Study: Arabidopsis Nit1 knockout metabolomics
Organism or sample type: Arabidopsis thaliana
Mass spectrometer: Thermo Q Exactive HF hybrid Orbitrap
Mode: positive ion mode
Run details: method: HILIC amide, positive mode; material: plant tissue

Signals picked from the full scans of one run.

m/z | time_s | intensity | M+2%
256.2022 | 433 | 2.6e6 | -
118.0652 | 433 | 1.4e6 | -
215.1868 | 434 | 1.7e6 | -
217.1185 | 435 | 4.5e6 | -
282.1200 | 435 | 4.2e6 | -
215.0504 | 435 | 2.9e6 | -
260.0534 | 436 | 5.2e6 | 7
74.0965 | 436 | 4.0e6 | -
146.0812 | 436 | 2.9e6 | -
174.0351 | 436 | 9.7e6 | 6
176.0110 | 436 | 6.9e6 | 6
578.2450 | 436 | 2.0e6 | -
393.0797 | 436 | 1.1e6 | -
70.0652 | 437 | 3.7e6 | -
133.0319 | 437 | 3.5e6 | 6
70.0653 | 438 | 4.6e6 | -
118.0686 | 438 | 4.1e6 | -
439.2189 | 438 | 3.8e6 | -
271.1510 | 438 | 3.2e6 | 9
158.0611 | 438 | 2.7e6 | -
300.1656 | 438 | 1.1e6 | -
305.1209 | 438 | 2.5e6 | -
481.0514 | 438 | 1.1e6 | -
255.0977 | 438 | 6.5e6 | -
123.0553 | 438 | 2.3e6 | -
118.0652 | 438 | 1.5e6 | -
304.0796 | 439 | 6.2e6 | 7
241.0587 | 439 | 1.5e6 | -
484.1849 | 439 | 1.4e6 | -
522.2007 | 439 | 1.9e6 | -
86.0600 | 439 | 1.6e6 | -
221.0922 | 439 | 1.1e6 | -
409.1108 | 440 | 9.3e6 | 4
225.0759 | 440 | 6.2e6 | -
432.1866 | 440 | 5.0e6 | -
207.0654 | 440 | 2.7e6 | -
427.1208 | 440 | 2.6e6 | -
811.2061 | 440 | 1.6e6 | -
246.1338 | 440 | 1.6e6 | -
106.2690 | 440 | 1.5e6 | -
348.1955 | 441 | 1.6e6 | -
309.0408 | 441 | 4.6e6 | 10
244.2135 | 441 | 3.9e6 | -
263.0530 | 442 | 7.5e6 | 8
247.0791 | 442 | 1.3e6 | -
543.1481 | 442 | 1.3e6 | 12
260.0534 | 442 | 5.4e6 | -
284.0898 | 442 | 2.1e6 | -
227.0431 | 442 | 1.9e6 | -
291.1666 | 442 | 1.2e6 | -
380.0778 | 443 | 8.2e6 | 10
197.0325 | 443 | 4.8e6 | 7
492.1483 | 443 | 3.1e6 | -
397.0745 | 443 | 2.6e6 | -
181.0585 | 443 | 2.4e6 | -
248.0322 | 443 | 1.9e6 | -
364.1039 | 443 | 1.6e6 | -
127.0391 | 443 | 1.4e6 | -
160.0969 | 443 | 1.4e6 | -
332.1343 | 443 | 1.3e6 | -
111.0554 | 443 | 1.3e6 | -
405.1163 | 443 | 2.0e6 | -
116.0707 | 444 | 2.1e6 | -
215.1023 | 444 | 2.6e6 | -
379.0827 | 444 | 2.3e6 | -
237.0638 | 444 | 1.5e6 | -
403.1005 | 444 | 1.2e6 | -
363.0692 | 444 | 1.2e6 | -
234.0200 | 444 | 3.3e6 | -
237.0848 | 444 | 2.7e6 | -
305.1211 | 444 | 2.3e6 | -
149.0632 | 444 | 1.8e6 | -
242.0426 | 444 | 1.6e6 | -
246.0200 | 444 | 1.5e6 | -
85.0285 | 444 | 1.5e6 | -
553.1799 | 444 | 1.4e6 | -
208.0640 | 444 | 1.3e6 | -
319.0793 | 444 | 1.2e6 | -
118.0652 | 445 | 1.5e6 | -
359.0855 | 446 | 2.4e6 | -
145.0497 | 446 | 2.2e6 | -
130.0500 | 446 | 1.9e6 | -
180.0868 | 447 | 6.6e6 | -
124.0871 | 447 | 4.6e6 | -
198.0974 | 447 | 3.4e6 | -
200.0322 | 447 | 1.8e6 | -
221.0309 | 447 | 1.4e6 | -
201.1712 | 447 | 8.9e6 | -
236.0565 | 447 | 5.3e6 | -
134.0813 | 447 | 4.3e6 | -
274.0125 | 447 | 4.2e6 | -
74.0965 | 447 | 3.9e6 | -
72.0445 | 447 | 3.5e6 | -
289.9864 | 447 | 2.7e6 | -
356.1567 | 447 | 2.3e6 | -
131.1292 | 447 | 2.2e6 | -
249.0373 | 447 | 2.2e6 | -
244.0794 | 447 | 1.6e6 | -
259.1326 | 447 | 1.4e6 | -
240.1343 | 447 | 1.4e6 | -
